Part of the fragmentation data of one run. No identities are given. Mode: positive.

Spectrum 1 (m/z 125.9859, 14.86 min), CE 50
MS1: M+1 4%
ms2 = [(108.0449,999),(84.9597,595),(55.1101,362),(120.7425,349),(56.2499,338)]

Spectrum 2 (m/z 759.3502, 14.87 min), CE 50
ms2 = [(574.3021,999),(482.1162,965)]

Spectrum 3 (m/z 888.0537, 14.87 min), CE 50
ms2 = [(572.7269,999),(507.1730,986),(652.8056,967),(852.1675,909),(449.1322,893),(734.7197,868),(607.1574,846),(446.4727,764)]

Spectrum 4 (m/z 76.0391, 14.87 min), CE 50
ms2 = [(76.0392,999),(53.7346,331),(48.0430,322),(71.6228,318)]

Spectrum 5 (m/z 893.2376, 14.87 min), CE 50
ms2 = [(767.4484,999),(655.3641,825),(792.4092,766)]

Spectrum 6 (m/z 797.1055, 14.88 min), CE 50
ms2 = [(654.3623,999),(767.4460,828),(768.4407,590),(553.3105,510),(795.4216,429),(656.3658,399),(466.2764,323),(749.4442,322),(636.8503,317),(750.4307,300),(467.1884,293),(726.3731,277),(590.3339,270),(577.3124,263),(522.3020,257),(636.3530,256),(417.2114,256),(703.1879,236),(515.2927,218),(524.2480,213),(637.3186,212),(476.2620,204),(552.2915,201)]

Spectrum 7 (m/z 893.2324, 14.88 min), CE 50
ms2 = [(654.3596,999),(767.4359,960),(889.8900,597),(637.3475,594)]

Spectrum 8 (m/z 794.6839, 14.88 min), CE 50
ms2 = [(84.0808,999),(94.0748,764),(747.9240,666),(470.3518,631)]

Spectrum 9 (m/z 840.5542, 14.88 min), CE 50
ms2 = [(767.4355,999),(425.2166,735),(749.4206,722),(464.4248,616),(782.4069,586),(433.9027,525)]

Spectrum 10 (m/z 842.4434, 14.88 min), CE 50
ms2 = [(727.2509,999),(480.2260,792)]

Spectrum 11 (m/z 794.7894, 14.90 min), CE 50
ms2 = [(110.0718,999),(84.9803,709),(152.8727,611),(124.9016,569)]

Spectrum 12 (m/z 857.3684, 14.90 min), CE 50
ms2 = [(817.2020,999)]

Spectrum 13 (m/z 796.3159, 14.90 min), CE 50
ms2 = [(441.0559,999)]

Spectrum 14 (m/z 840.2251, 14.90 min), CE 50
ms2 = [(712.9993,999)]

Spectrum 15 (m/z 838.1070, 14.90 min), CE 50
ms2 = [(110.0712,999),(129.1017,502),(118.8951,476),(317.9958,416)]

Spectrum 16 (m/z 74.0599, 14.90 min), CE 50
ms2 = [(46.0650,999),(74.0600,104)]

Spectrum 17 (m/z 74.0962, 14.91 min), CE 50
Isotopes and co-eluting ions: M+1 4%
ms2 = [(74.0963,999),(46.0650,109)]

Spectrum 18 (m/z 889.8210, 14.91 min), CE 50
ms2 = [(767.4418,999),(504.3950,790),(602.6882,778),(482.6850,777),(402.3712,748),(476.7099,730)]

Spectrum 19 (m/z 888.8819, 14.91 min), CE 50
ms2 = [(120.0808,999),(110.0715,873),(114.0543,485),(682.3477,450),(129.1028,423)]

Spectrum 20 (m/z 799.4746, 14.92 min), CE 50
ms2 = [(767.4376,999),(637.3403,903),(768.4476,729),(481.9398,546)]

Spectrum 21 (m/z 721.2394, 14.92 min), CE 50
ms2 = [(587.4403,999),(583.6856,901)]

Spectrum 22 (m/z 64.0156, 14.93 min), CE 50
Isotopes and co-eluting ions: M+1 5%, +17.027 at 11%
ms2 = [(44.9123,999)]

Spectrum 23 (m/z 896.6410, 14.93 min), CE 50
ms2 = [(699.2193,999),(438.2526,883)]

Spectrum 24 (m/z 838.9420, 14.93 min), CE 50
ms2 = [(110.0714,999),(129.1025,583),(120.0808,575),(212.8538,282),(338.1302,270)]

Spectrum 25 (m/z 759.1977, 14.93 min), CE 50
ms2 = [(759.6612,999),(759.4993,889),(1687.3997,770),(916.5674,741)]

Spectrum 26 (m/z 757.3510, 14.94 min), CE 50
ms2 = [(655.3523,999),(514.4460,714),(632.1068,636),(588.3286,624),(467.1753,521)]

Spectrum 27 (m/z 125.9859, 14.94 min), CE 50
ms2 = [(108.0445,999),(84.9596,635),(43.4394,331),(109.8132,302)]

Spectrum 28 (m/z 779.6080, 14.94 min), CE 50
ms2 = [(454.9463,999)]

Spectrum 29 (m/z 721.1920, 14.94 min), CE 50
ms2 = [(636.8544,999),(489.1251,862),(562.3344,828),(433.3581,796),(709.9020,785),(500.3257,777),(422.3865,775),(689.5853,774),(476.7421,763),(589.3611,748),(511.0301,737),(497.7708,716)]

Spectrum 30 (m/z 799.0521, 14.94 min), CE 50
ms2 = [(767.4587,999),(789.2562,884),(481.5545,793)]

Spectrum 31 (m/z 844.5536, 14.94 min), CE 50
ms2 = [(688.1443,999),(641.8276,962),(672.4055,930),(687.8401,870)]

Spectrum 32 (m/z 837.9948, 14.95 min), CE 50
ms2 = [(703.0286,999),(469.4254,915)]

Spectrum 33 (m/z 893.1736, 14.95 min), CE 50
ms2 = [(412.2191,999)]

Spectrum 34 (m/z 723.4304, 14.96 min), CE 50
ms2 = [(624.5011,999)]

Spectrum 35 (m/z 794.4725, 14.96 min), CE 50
ms2 = [(110.0712,999),(411.6975,431),(84.0807,430),(228.4164,412),(162.4677,341)]

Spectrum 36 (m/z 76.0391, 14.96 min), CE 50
ms2 = [(76.0394,999),(42.3504,460),(46.7517,425)]

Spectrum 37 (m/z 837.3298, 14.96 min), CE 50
ms2 = [(110.0715,999),(120.0805,620),(196.3515,381),(343.2490,364)]

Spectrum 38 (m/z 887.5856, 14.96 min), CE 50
ms2 = [(110.0714,999),(796.4316,505),(486.0132,471),(117.1046,458),(242.7292,426)]

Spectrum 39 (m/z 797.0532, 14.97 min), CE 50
ms2 = [(767.4436,999),(654.3615,866),(693.3896,545),(538.2250,471),(553.3061,445),(794.2498,434),(655.3624,428),(637.3267,382),(694.3801,379),(774.4088,336),(484.2899,330),(467.1901,320),(466.2755,276),(790.8586,266),(726.3889,265),(768.4399,262),(400.1626,257),(772.4171,257),(621.3527,253),(536.2924,250),(635.3354,238),(524.2461,232),(441.1863,197)]

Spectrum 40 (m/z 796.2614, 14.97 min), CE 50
ms2 = [(984.5165,999),(1725.1333,939),(796.6796,916),(1654.1252,849),(1326.1581,832)]

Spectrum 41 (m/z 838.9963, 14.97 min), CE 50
ms2 = [(110.0711,999),(129.1031,289),(120.0815,257),(110.0219,202),(771.1332,200)]

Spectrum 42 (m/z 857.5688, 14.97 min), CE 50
ms2 = [(564.7775,999),(731.3590,917)]

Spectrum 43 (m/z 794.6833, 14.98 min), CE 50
ms2 = [(84.0810,999),(110.0713,804),(396.4300,654),(246.9040,599)]

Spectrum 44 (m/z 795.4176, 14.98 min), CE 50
ms2 = [(110.0715,999),(99.1625,787),(114.8782,780),(242.4398,777)]

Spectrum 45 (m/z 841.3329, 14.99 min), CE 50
ms2 = [(767.4459,999),(654.3591,982),(467.1880,641),(768.4487,401),(772.9235,376),(655.3594,362),(750.4337,355),(553.3107,334),(538.2243,297),(820.4802,287),(524.2472,287),(611.3168,269),(749.4357,255),(445.2098,253),(484.2856,248),(821.4788,241),(466.2783,241),(400.1646,235),(637.3167,232),(693.3845,231),(708.3597,227),(453.2152,207),(527.8028,206),(542.2894,206),(832.7294,203),(714.3478,194),(697.3401,192),(412.2191,184)]

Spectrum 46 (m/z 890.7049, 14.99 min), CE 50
ms2 = [(767.4410,999),(654.3610,834),(768.4503,451),(524.2505,434),(820.4934,423),(553.3105,407),(866.5150,397),(655.3574,373),(749.4402,351),(693.3817,297),(637.3325,293),(554.2883,266),(497.2138,258),(864.4832,256),(612.3762,251),(400.1614,250),(867.4969,233),(772.9250,228),(727.3882,213),(653.3590,209),(785.4207,205),(775.4371,202),(732.3940,200),(576.3068,198),(428.2494,195),(656.3645,194),(546.2568,194),(683.3817,193)]

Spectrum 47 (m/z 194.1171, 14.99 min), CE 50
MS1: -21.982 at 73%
ms2 = [(135.0438,999),(194.1175,655),(58.0651,237),(146.0259,122),(93.0823,119)]

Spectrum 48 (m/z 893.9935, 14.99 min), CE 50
ms2 = [(731.8636,999)]

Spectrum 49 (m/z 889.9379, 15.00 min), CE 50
ms2 = [(767.4392,999),(654.3672,691),(713.8485,568)]

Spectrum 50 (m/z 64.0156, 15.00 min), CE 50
ms2 = [(45.2016,999),(59.5418,987)]

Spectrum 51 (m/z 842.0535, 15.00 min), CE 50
ms2 = [(767.4365,999),(654.3606,909),(655.3601,574),(765.4209,431),(708.3913,427),(524.2512,419),(768.4507,396),(750.4624,395),(736.4120,386),(400.1602,372),(425.2180,357),(749.4197,322)]

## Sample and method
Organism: Homo sapiens (uninfected)
Instrument: Thermo Orbitrap Exploris 240
Sample: health: uninfected; time: 12 h; material: red blood cells; treatment: vehicle (DMSO); chromatography: HILIC; Atlantis Premier BEH Z-HILIC (100 x 2.1mm, 1.7um)
Project: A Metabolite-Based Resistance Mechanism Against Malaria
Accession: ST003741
